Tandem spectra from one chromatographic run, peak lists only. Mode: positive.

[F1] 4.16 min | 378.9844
MZ	norm. int.
84.9125	3
281.0083	100

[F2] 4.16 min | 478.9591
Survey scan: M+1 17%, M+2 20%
MZ	norm. int.
40.9636	4
138.9397	2
176.8730	2
280.1562	2
281.0060	63
281.9938	4
282.0104	2
283.0047	100
318.9699	4
320.9581	2
320.9732	6

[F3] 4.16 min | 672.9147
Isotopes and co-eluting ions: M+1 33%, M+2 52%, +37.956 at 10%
MZ	norm. int.
234.9199	4
281.0107	100
318.9749	7
378.9923	23
416.9236	5
416.9523	4
476.9681	8

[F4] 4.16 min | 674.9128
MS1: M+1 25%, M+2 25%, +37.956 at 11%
MZ	norm. int.
234.9112	9
236.9207	9
281.0060	100
282.0033	5
283.0071	69
318.9649	5
320.9581	7
378.9950	28
379.9915	5
380.9865	21
418.9403	5
476.9435	5
476.9742	14
478.9527	12

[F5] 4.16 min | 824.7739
MZ	norm. int.
136.9444	3
234.9134	18
236.9185	8
332.8892	100
333.9027	3
334.8920	75
430.8683	29
432.8745	35
470.8011	4
528.8431	28
530.8356	49
626.8183	5
626.8500	3
628.8147	5

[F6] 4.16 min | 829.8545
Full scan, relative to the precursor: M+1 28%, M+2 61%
MZ	norm. int.
136.9427	3
234.9177	8
234.9392	3
241.9915	22
332.8840	21
334.8843	3
334.8971	3
339.9668	21
430.8625	5
437.9501	100
528.8269	3
533.8444	5
535.9308	30
633.9203	24

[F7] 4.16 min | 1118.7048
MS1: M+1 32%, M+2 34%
MZ	norm. int.
332.8815	15
334.8791	8
528.8528	48
530.8420	31
626.8148	88
627.8354	10
628.8358	100
628.8746	27
724.8096	17
726.7896	37
822.7929	11
824.8095	29
922.7339	13
922.7723	13

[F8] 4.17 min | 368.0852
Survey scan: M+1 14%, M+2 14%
MZ	norm. int.
211.0243	100
211.0426	100

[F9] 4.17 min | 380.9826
MZ	norm. int.
40.9608	31
281.0034	41
281.0269	21
283.0092	100
283.0328	21

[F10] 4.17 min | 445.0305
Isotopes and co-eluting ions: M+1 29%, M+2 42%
MZ	norm. int.
136.9377	14
136.9459	7
204.8965	7
241.9957	100

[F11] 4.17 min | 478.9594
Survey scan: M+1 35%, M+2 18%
MZ	norm. int.
40.9590	6
281.0057	100
282.0172	4
283.0092	82
318.9646	6
318.9947	4
320.9579	4
320.9830	4

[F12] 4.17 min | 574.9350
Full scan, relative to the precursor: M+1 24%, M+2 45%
MZ	norm. int.
178.8687	3
281.0081	100
318.9671	3
378.9810	4
378.9947	3

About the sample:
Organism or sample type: Homo sapiens
MS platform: ABI Sciex 6600 TripleTOF
Study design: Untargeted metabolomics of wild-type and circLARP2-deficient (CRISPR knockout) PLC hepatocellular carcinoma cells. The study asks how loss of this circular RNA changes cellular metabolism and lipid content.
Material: Cultured cells
Genotype: circLARP2 knockout
Strain: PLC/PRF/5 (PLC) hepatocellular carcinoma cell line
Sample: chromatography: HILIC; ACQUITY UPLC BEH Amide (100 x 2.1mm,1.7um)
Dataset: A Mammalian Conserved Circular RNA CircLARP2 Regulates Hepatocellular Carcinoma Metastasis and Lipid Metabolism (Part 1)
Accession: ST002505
